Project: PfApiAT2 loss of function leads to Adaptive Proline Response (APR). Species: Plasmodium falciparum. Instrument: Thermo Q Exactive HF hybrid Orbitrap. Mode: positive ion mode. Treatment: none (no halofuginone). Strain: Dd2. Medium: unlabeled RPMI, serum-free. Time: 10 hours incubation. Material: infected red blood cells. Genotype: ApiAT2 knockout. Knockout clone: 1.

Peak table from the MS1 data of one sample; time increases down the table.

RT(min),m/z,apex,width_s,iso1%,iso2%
14.11,794.469,6.5e5,2,-,-
14.11,720.287,4.0e5,2,-,-
14.11,753.648,3.2e5,2,-,-
14.11,215.089,2.5e5,6,-,-
14.11,799.049,2.4e5,2,-,-
14.12,796.998,2.4e6,9,-,-
14.12,757.600,6.3e5,2,-,-
14.12,796.208,4.8e5,5,-,-
14.12,756.648,4.0e5,2,-,-
14.12,758.647,3.6e5,4,63,-
14.12,795.209,2.5e5,5,-,-
14.12,721.047,8.1e5,2,-,-
14.12,798.102,5.6e5,1,-,-
14.12,687.817,5.3e5,2,93,-
14.12,799.313,3.5e5,2,-,-
14.12,754.446,3.4e5,8,-,-
14.12,722.142,3.0e5,3,-,-
14.12,723.803,2.6e5,2,-,-
14.13,721.237,2.3e6,9,-,-
14.13,757.399,2.1e6,8,-,-
14.13,797.367,1.1e6,6,-,-
14.13,757.048,9.5e5,1,115,-
14.13,758.548,5.2e5,4,-,-
14.13,798.420,4.7e5,5,59,-
14.13,721.000,3.7e5,3,-,-
14.13,658.435,2.8e5,3,-,-
14.13,757.148,2.0e6,10,18,-
14.13,757.000,5.9e5,2,-,-
14.13,756.348,5.6e5,1,-,-
14.13,722.428,5.5e5,1,-,-
14.13,794.840,4.4e5,6,-,-
14.13,658.914,3.0e5,3,-,-
14.13,719.188,2.8e5,5,-,-
14.13,689.726,2.7e5,1,-,-
14.14,755.044,5.1e5,2,-,-
14.14,796.735,3.7e5,5,-,-
14.14,758.200,3.7e5,3,-,-
14.14,720.569,3.6e5,3,-,-
14.14,795.682,2.7e5,2,-,-
14.14,720.425,2.7e5,2,107,-
14.14,797.682,2.6e5,4,-,-
14.14,795.262,2.3e5,2,-,-
14.14,658.567,5.0e5,2,-,-
14.14,758.447,4.5e5,3,-,-
14.14,688.862,3.3e5,3,80,-
14.14,794.318,3.2e5,1,-,-
14.14,799.259,2.5e5,7,-,-
14.15,756.548,4.8e5,3,-,-
14.15,794.365,4.6e5,3,-,-
14.15,719.049,4.1e5,2,-,-
14.15,756.299,4.0e5,5,-,-
14.15,759.397,3.5e5,3,-,-
14.15,754.545,2.8e5,2,59,-
14.15,687.859,2.7e5,3,-,-
14.15,796.104,2.6e5,3,-,-
14.15,797.314,1.3e6,12,-,-
14.15,796.051,2.8e5,2,-,-
14.15,754.949,2.4e5,3,144,-
14.16,658.740,5.2e5,4,-,-
14.16,796.314,4.8e5,6,-,-
14.16,631.335,3.9e5,3,-,-
14.16,720.523,3.8e5,3,-,-
14.16,631.293,3.5e5,2,-,-
14.16,796.472,3.3e5,2,-,-
14.16,720.330,3.0e5,3,76,-
14.16,687.823,2.5e5,4,-,-
14.16,798.209,5.4e5,2,-,-
14.16,722.427,3.9e5,1,-,-
14.16,689.408,3.7e5,2,-,-
14.16,754.397,3.0e5,2,-,-
14.16,718.236,2.7e5,1,-,-
14.16,720.713,2.5e5,2,-,-
14.17,721.142,1.5e6,10,-,-
14.17,720.619,5.1e5,1,-,-
14.17,722.999,3.7e5,2,-,-
14.17,754.296,3.7e5,2,64,-
14.17,718.425,2.6e5,2,-,-
14.17,794.946,2.4e5,4,-,-
14.17,688.682,6.4e5,2,-,-
14.17,794.574,4.0e5,2,-,-
14.17,754.995,3.5e5,4,-,-
14.17,723.284,2.4e5,3,-,-
14.17,797.421,7.6e5,1,-,-
14.17,798.367,5.3e5,2,-,-
14.17,631.168,4.8e5,2,-,-
14.17,688.774,4.5e5,2,-,-
14.17,794.218,3.6e5,2,-,-
14.17,658.827,3.1e5,4,-,-
14.17,759.446,3.1e5,3,-,-
14.17,689.544,2.6e5,11,-,-
14.17,756.797,2.4e5,2,-,-
14.17,793.313,2.3e5,4,-,-
14.18,756.497,6.2e5,2,130,-
14.18,758.348,5.2e5,9,-,-
14.18,756.447,4.7e5,3,-,-
14.18,796.367,4.5e5,3,-,-
14.18,722.569,4.2e5,2,-,-
14.18,658.524,3.1e5,3,-,-
14.18,721.668,4.8e5,3,-,-
14.18,689.636,4.5e5,5,-,-
14.18,717.852,4.1e5,1,-,-
14.18,793.260,2.7e5,4,-,-
14.18,799.155,2.6e5,4,-,-
14.18,795.364,2.4e5,2,-,-
14.19,798.314,4.6e5,4,-,-
14.19,794.265,4.3e5,3,-,-
14.19,799.524,3.5e5,1,-,-
14.19,722.184,2.6e5,2,190,-
14.19,723.521,2.3e5,3,-,-
14.19,799.366,3.7e5,3,-,-
14.19,794.417,3.5e5,5,-,-
14.20,755.146,5.1e5,2,-,-
14.20,722.428,4.3e5,1,-,-
14.20,688.364,6.0e5,3,-,-
14.20,756.596,3.4e5,9,-,-
14.21,758.197,4.3e5,2,-,-
14.21,721.714,3.8e5,2,-,-
14.21,720.712,2.9e5,5,-,-
14.21,724.902,2.6e5,3,-,-
14.21,758.547,5.3e5,3,-,-
14.21,796.102,3.7e5,3,-,-
14.21,758.398,6.1e5,1,-,-
14.21,758.500,6.0e5,2,-,-
14.21,720.522,3.4e5,2,-,-
14.21,799.104,3.1e5,2,-,-
14.21,754.495,2.8e5,2,-,-
14.21,687.955,2.4e5,3,-,-
14.22,758.298,4.9e5,3,-,-
14.22,794.629,3.6e5,5,-,-
14.22,758.599,3.2e5,5,-,-
14.22,799.474,3.1e5,4,-,-
14.22,794.786,2.9e5,3,-,-
14.22,755.348,2.4e5,3,-,-
14.22,753.647,2.4e5,2,-,-
14.22,797.421,8.5e5,2,-,-
14.22,721.525,8.3e5,1,-,-
14.22,795.472,3.5e5,2,-,-
14.22,719.043,2.9e5,4,-,-
14.22,797.579,2.9e5,3,-,-
14.22,799.890,2.5e5,4,-,-
14.23,722.284,6.0e5,1,-,-
14.23,796.520,2.9e5,4,-,-
14.23,753.694,2.4e5,4,-,-
14.23,689.500,3.2e5,2,-,-
14.23,797.942,2.4e5,5,-,-
14.24,799.155,3.4e5,2,-,-
14.24,759.498,3.2e5,6,-,-
14.24,798.575,3.1e5,6,-,-
14.24,795.674,2.3e5,2,-,-
14.24,757.648,5.7e5,1,-,-
14.24,758.249,3.3e5,2,-,-
14.25,721.620,3.9e5,4,-,-
14.25,760.046,2.5e5,2,-,-
14.25,721.571,6.3e5,2,-,-
14.25,796.049,4.0e5,4,-,-
14.25,794.110,2.3e5,3,-,-
14.26,689.590,4.0e5,2,-,-
14.26,794.468,3.4e5,2,-,-
14.26,794.681,2.9e5,2,-,-
14.26,799.524,2.7e5,2,-,-
14.26,758.097,2.4e5,4,-,-
14.26,796.417,4.4e5,1,-,-
14.26,796.158,3.4e5,9,-,-
14.26,793.945,2.6e5,7,-,-
14.26,759.945,2.5e5,2,-,-
14.26,755.099,2.5e5,7,-,-
14.26,757.050,6.4e5,3,-,-
14.26,688.546,6.0e5,4,-,-
14.26,756.397,4.2e5,8,-,-
14.26,723.236,3.1e5,2,-,-
14.26,723.379,2.3e5,3,-,-
14.27,757.600,4.5e5,2,-,-
14.27,722.333,3.9e5,2,-,-
14.27,756.647,2.4e5,3,-,-
14.28,799.260,2.8e5,1,-,-
14.28,720.999,2.7e5,2,-,-
14.28,689.544,2.5e5,2,-,-
14.29,688.773,4.3e5,2,-,-
14.29,758.298,3.5e5,5,49,-
14.29,798.523,2.6e5,3,-,-
14.29,759.796,2.5e5,2,-,-
14.29,754.895,2.4e5,9,-,-
14.29,794.266,2.4e5,2,-,-
14.29,186.213,2.4e5,5,-,-
14.30,798.049,4.3e5,10,-,-
14.30,797.474,3.3e5,2,-,-
14.30,688.318,2.5e5,2,-,-
14.30,794.151,2.5e5,7,-,-
14.30,757.598,5.8e5,3,-,-
14.30,755.445,2.6e5,3,-,-
14.30,658.654,2.5e5,3,-,-
14.30,689.410,2.4e5,3,-,-
14.30,796.103,2.4e5,2,-,-
14.30,797.263,9.3e5,2,-,-
14.30,721.476,4.3e5,3,-,-
14.30,799.207,3.2e5,2,-,-
14.30,759.246,2.8e5,1,-,-
14.30,760.196,2.7e5,4,-,-
14.30,796.258,2.7e5,6,-,-
14.30,759.547,2.4e5,4,70,-
